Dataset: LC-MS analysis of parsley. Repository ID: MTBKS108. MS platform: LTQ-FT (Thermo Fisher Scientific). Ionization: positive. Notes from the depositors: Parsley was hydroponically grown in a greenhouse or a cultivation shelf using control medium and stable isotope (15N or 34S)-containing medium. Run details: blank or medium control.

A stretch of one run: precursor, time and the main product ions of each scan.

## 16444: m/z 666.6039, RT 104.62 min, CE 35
311.3529 (41)
404.3752 (13)
421.4362 (14)
446.4662 (16)
462.3706 (15)
592.4169 (19)
599.2569 (29)
606.3755 (43)
648.5228 (100)
649.4526 (19)

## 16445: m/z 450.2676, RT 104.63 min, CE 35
335.3535 (13)
362.1387 (35)
386.7946 (14)
390.2885 (36)
392.2853 (46)
401.2401 (17)
413.1890 (15)
419.0567 (16)
432.3812 (100)
433.1753 (16)

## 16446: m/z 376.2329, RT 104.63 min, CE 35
138.1821 (13)
228.2491 (12)
236.2673 (19)
277.2178 (25)
284.2349 (13)
318.2409 (17)
334.0094 (15)
338.0156 (15)
348.4006 (10)
358.2339 (100)

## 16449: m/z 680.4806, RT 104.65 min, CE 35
381.2060 (12)
464.2125 (18)
592.1501 (22)
606.3113 (27)
620.5864 (31)
622.5262 (12)
631.5913 (11)
649.3550 (10)
661.7534 (35)
662.4319 (100)

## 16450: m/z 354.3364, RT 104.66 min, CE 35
157.0306 (2)
225.1319 (4)
227.0904 (2)
266.0856 (2)
267.1304 (4)
294.1321 (3)
296.0056 (5)
319.1831 (17)
336.2339 (100)
337.3123 (31)

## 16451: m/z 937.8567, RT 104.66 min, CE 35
303.2787 (14)
417.1908 (100)
430.8516 (64)
617.2467 (31)
651.3450 (14)
661.4579 (14)
685.3820 (20)
809.0928 (11)
892.7859 (17)
919.6324 (18)

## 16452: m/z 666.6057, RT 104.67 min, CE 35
311.3145 (20)
548.3641 (21)
564.4319 (18)
578.3770 (31)
604.6743 (31)
606.3159 (31)
610.4172 (25)
616.8526 (19)
648.5639 (100)
649.6773 (30)

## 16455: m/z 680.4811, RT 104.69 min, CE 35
494.2891 (18)
562.4700 (40)
613.6168 (27)
620.5867 (41)
631.3002 (30)
635.3989 (17)
649.4261 (22)
661.6874 (41)
662.4915 (100)
663.4499 (18)

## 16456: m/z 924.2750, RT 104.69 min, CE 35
653.5232 (18)
669.3181 (28)
679.2950 (20)
705.6107 (19)
865.7765 (53)
867.8804 (26)
879.7142 (23)
881.0891 (18)
906.1650 (21)
907.7203 (100)

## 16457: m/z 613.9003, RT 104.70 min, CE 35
356.1360 (53)
357.1336 (92)
358.1351 (55)
367.3445 (47)
425.4772 (39)
483.2994 (53)
525.3941 (51)
553.3649 (48)
555.3963 (63)
595.4174 (100)

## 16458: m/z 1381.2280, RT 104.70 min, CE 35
538.4840 (49)
677.5890 (33)
924.1956 (24)
994.7816 (100)
1028.8333 (43)
1093.8918 (67)
1155.1177 (81)
1305.0120 (49)
1320.6970 (29)
1361.7509 (54)

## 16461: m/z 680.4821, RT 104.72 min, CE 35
535.7530 (15)
576.6396 (11)
592.5617 (12)
606.2859 (19)
617.9462 (10)
620.6072 (20)
624.4379 (10)
631.5556 (27)
649.5058 (14)
662.3078 (100)

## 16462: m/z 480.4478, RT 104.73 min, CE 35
365.9576 (13)
407.9184 (13)
418.2925 (20)
420.2755 (40)
421.2915 (25)
422.3074 (25)
423.2952 (13)
435.3345 (15)
462.3668 (100)
463.4156 (35)

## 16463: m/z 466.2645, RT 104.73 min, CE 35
307.1675 (14)
335.1898 (19)
378.1573 (26)
381.2802 (15)
404.2989 (15)
406.3875 (88)
407.6944 (33)
408.3489 (38)
435.3561 (16)
448.4423 (100)

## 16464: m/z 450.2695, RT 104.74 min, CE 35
320.3726 (16)
362.2717 (24)
388.4047 (21)
390.2108 (76)
391.3390 (22)
392.1750 (61)
393.2688 (18)
404.2466 (27)
414.7496 (23)
432.2854 (100)

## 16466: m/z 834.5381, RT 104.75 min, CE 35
313.2101 (47)
335.1890 (37)
539.2068 (30)
561.3110 (30)
573.4438 (97)
591.2791 (45)
774.6074 (14)
799.1820 (24)
815.9637 (13)
817.0814 (100)

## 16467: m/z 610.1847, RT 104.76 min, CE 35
221.1447 (9)
267.0688 (15)
281.0932 (7)
285.0609 (5)
355.1135 (100)
371.1935 (8)
435.3304 (4)
535.3826 (6)
549.3138 (9)
591.3823 (15)

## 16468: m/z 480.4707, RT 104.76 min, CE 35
360.3592 (27)
378.3773 (25)
392.3246 (28)
420.4015 (53)
422.3561 (37)
434.3379 (29)
444.3458 (33)
445.3342 (39)
462.3310 (100)
463.2127 (74)

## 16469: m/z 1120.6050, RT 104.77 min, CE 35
368.3840 (77)
507.0947 (80)
617.7123 (65)
745.4489 (100)
873.6700 (65)
964.3872 (59)
1015.4374 (59)
1020.7347 (72)
1034.6038 (61)
1103.1387 (82)

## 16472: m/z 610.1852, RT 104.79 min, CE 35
221.0831 (5)
267.0049 (20)
281.1218 (14)
296.2834 (15)
355.0488 (100)
477.3860 (4)
521.5355 (5)
549.4846 (6)
591.4476 (10)
592.3823 (5)

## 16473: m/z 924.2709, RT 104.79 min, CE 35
399.0999 (29)
488.9761 (29)
670.8493 (20)
776.7416 (22)
799.4658 (23)
837.7322 (34)
863.8061 (40)
868.0049 (27)
906.8970 (63)
907.6656 (100)

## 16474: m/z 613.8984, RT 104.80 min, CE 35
283.1902 (32)
355.2734 (43)
356.1212 (71)
357.1453 (100)
358.1310 (96)
483.1623 (33)
525.3709 (34)
553.3547 (67)
595.3179 (62)
596.3445 (59)

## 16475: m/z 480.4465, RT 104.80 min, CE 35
322.1244 (16)
350.2484 (11)
392.3766 (13)
420.4006 (16)
421.3064 (12)
422.4036 (17)
425.1338 (14)
445.0872 (14)
462.2538 (100)
463.2791 (25)

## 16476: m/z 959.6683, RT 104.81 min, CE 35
507.2646 (52)
631.3461 (28)
681.3735 (26)
786.0925 (36)
841.1859 (25)
897.8514 (100)
913.8018 (19)
923.8217 (39)
929.9089 (60)
941.5854 (46)

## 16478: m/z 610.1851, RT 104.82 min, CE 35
220.9555 (6)
251.0979 (4)
267.0891 (19)
281.1272 (9)
283.3016 (4)
355.1144 (100)
549.4509 (6)
573.3830 (4)
591.4254 (13)
592.5869 (4)

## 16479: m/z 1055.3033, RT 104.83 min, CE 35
491.5708 (48)
525.7144 (48)
637.3702 (100)
651.6213 (40)
661.1379 (42)
773.6122 (66)
922.5912 (56)
992.8123 (56)
994.9008 (47)
1037.4988 (78)

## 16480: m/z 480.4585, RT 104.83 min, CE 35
348.2949 (16)
364.2811 (16)
406.3297 (17)
420.0602 (90)
420.9338 (17)
422.0915 (28)
423.2131 (19)
425.3785 (31)
462.3987 (100)
463.4449 (40)

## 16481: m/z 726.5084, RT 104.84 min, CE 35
539.1533 (50)
639.4931 (36)
653.2778 (42)
667.6326 (36)
669.6555 (99)
681.2172 (30)
683.5500 (31)
696.3134 (29)
708.5899 (29)
709.6595 (100)

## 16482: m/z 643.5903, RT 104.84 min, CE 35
431.3961 (19)
511.3089 (18)
543.4083 (20)
555.4726 (64)
581.7642 (24)
583.5421 (58)
585.5351 (77)
599.5103 (20)
625.5938 (100)
626.3925 (41)

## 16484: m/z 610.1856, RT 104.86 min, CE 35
267.0736 (15)
267.9865 (20)
269.2217 (8)
296.9664 (13)
355.1455 (44)
356.1907 (100)
381.3065 (8)
561.2139 (11)
592.3989 (11)
593.3563 (11)

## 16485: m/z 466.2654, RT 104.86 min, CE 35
267.1922 (19)
334.1031 (25)
364.2083 (26)
392.3683 (19)
404.3920 (20)
406.3859 (96)
408.2014 (47)
434.8980 (35)
447.5288 (65)
448.3700 (100)

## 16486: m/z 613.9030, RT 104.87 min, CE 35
267.1136 (30)
355.2871 (51)
356.1337 (56)
357.0970 (100)
358.1573 (92)
483.1177 (27)
539.2844 (42)
553.4228 (39)
555.4183 (29)
595.4490 (58)

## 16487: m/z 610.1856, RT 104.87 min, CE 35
266.9367 (18)
268.9876 (17)
354.9370 (74)
356.1010 (24)
357.1442 (100)
424.3306 (9)
439.2243 (15)
575.4554 (10)
593.3632 (26)
594.3939 (13)

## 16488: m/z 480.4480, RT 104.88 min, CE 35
362.4042 (15)
392.4396 (22)
418.3233 (21)
419.2890 (14)
420.2724 (26)
422.3222 (32)
425.2930 (49)
431.1535 (13)
462.2987 (100)
463.3484 (20)

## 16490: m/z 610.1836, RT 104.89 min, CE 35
221.2048 (8)
266.9932 (16)
268.0883 (12)
283.2491 (13)
354.9722 (66)
356.1154 (100)
551.4965 (8)
579.2498 (14)
592.5938 (11)
593.2078 (9)

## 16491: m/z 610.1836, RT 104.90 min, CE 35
267.1888 (15)
267.9426 (14)
269.0646 (11)
281.1116 (14)
282.7825 (11)
355.0281 (71)
356.0770 (55)
357.1101 (100)
593.4208 (21)
594.3370 (11)

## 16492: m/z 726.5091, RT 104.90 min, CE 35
409.4009 (43)
424.3651 (49)
545.2531 (51)
638.6763 (61)
663.5881 (52)
666.2485 (45)
681.6125 (71)
694.8923 (91)
695.6390 (53)
708.7892 (100)

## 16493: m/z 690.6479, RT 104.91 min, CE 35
530.3677 (27)
590.4205 (24)
602.6555 (30)
628.5887 (29)
630.5211 (100)
631.5424 (32)
632.5603 (36)
658.4976 (27)
672.5270 (83)
673.5244 (32)

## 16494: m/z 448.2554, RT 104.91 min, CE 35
169.1394 (11)
200.9635 (15)
357.0091 (10)
381.1004 (10)
389.3199 (17)
399.0818 (34)
412.4763 (16)
417.0122 (19)
430.4244 (100)
431.1696 (12)

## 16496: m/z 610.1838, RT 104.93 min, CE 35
266.9734 (13)
268.0590 (14)
282.0389 (8)
283.2310 (13)
354.9923 (63)
356.1334 (100)
536.9305 (5)
551.1837 (11)
592.6383 (6)
593.3950 (5)

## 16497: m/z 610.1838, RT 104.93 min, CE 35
220.9953 (11)
266.9518 (21)
268.1005 (7)
269.0392 (14)
281.0846 (9)
355.0724 (52)
355.9957 (45)
357.1198 (100)
416.9251 (7)
594.5815 (10)

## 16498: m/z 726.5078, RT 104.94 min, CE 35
638.8972 (47)
652.4103 (34)
677.3241 (39)
681.3735 (70)
690.7037 (34)
694.7365 (31)
695.3863 (100)
707.7797 (40)
708.6661 (64)
709.6171 (40)

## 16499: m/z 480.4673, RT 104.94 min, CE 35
392.1667 (32)
408.1803 (19)
418.4243 (21)
419.7871 (23)
420.4797 (55)
422.3021 (20)
425.2484 (58)
445.3605 (31)
462.3769 (100)
463.4345 (80)

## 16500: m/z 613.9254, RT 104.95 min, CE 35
267.1964 (27)
355.0365 (50)
356.1174 (74)
357.0732 (90)
358.1354 (100)
441.3359 (25)
539.3026 (22)
553.3209 (39)
555.3826 (24)
595.3554 (39)

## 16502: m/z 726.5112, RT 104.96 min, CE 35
337.3862 (37)
554.1005 (31)
652.5362 (51)
668.1259 (35)
677.5486 (37)
681.5177 (44)
683.5908 (37)
695.2327 (70)
708.1270 (94)
709.1550 (100)

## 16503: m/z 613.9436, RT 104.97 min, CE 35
293.1917 (24)
355.2804 (52)
356.1357 (87)
356.9941 (72)
358.1235 (100)
441.2004 (27)
539.4108 (32)
553.5884 (31)
595.4148 (62)
596.2311 (31)

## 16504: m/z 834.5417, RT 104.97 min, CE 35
313.3008 (91)
337.2421 (31)
539.3095 (100)
562.8477 (34)
563.5979 (20)
575.5082 (80)
748.4379 (22)
801.4619 (25)
818.3013 (40)
819.3022 (42)

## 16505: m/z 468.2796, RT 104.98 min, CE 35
366.1352 (36)
380.2239 (29)
408.2904 (100)
410.1048 (37)
422.2999 (31)
432.3669 (48)
437.3481 (35)
449.7230 (54)
450.4275 (96)
451.2466 (73)

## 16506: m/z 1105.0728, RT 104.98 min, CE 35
361.3303 (52)
399.3259 (50)
604.3005 (55)
814.8378 (63)
974.6721 (51)
1030.6871 (100)
1050.9070 (69)
1058.5551 (80)
1068.8071 (65)
1086.7578 (91)

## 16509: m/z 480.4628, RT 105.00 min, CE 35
275.0194 (17)
392.6961 (19)
406.2534 (26)
422.3648 (21)
424.6971 (16)
425.3640 (23)
431.2896 (21)
435.2310 (19)
462.3998 (100)
463.3123 (34)

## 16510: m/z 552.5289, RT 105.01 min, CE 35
346.2984 (22)
366.2482 (33)
406.2000 (21)
465.4115 (32)
492.3456 (52)
495.3851 (30)
496.0267 (46)
516.6949 (21)
534.4307 (83)
535.3870 (100)

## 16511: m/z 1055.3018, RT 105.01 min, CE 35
363.3025 (62)
526.6657 (55)
636.9991 (68)
708.3685 (50)
772.4144 (76)
924.9404 (49)
938.6095 (49)
993.4470 (100)
997.5994 (70)
1037.7262 (66)

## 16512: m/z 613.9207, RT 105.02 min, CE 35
266.9876 (18)
269.1240 (18)
283.1633 (12)
355.0200 (28)
356.1245 (66)
357.1119 (74)
358.0461 (100)
455.3920 (11)
555.4407 (12)
595.3548 (24)

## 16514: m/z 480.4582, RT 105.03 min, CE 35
283.1632 (54)
401.9430 (60)
448.7931 (100)

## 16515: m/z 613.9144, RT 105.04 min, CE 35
356.0150 (100)
356.9738 (100)
358.3588 (47)
367.1616 (63)
373.1088 (35)
453.4564 (62)
455.3921 (100)
473.5336 (38)
491.9209 (64)
580.1287 (38)

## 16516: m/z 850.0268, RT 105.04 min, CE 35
507.6641 (45)
831.4277 (84)
833.4754 (100)

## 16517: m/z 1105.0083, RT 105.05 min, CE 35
1088.6051 (100)

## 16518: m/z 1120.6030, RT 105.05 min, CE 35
877.8146 (24)
882.2789 (36)
990.4174 (100)

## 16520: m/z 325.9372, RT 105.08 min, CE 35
213.1968 (3)
215.0525 (3)
268.1074 (26)
269.1425 (100)
270.1293 (10)
284.9833 (18)
297.9775 (3)
307.1549 (9)
308.2763 (6)
317.3618 (3)

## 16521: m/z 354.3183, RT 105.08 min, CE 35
295.2316 (6)
313.1399 (100)
331.1464 (31)
336.2800 (3)
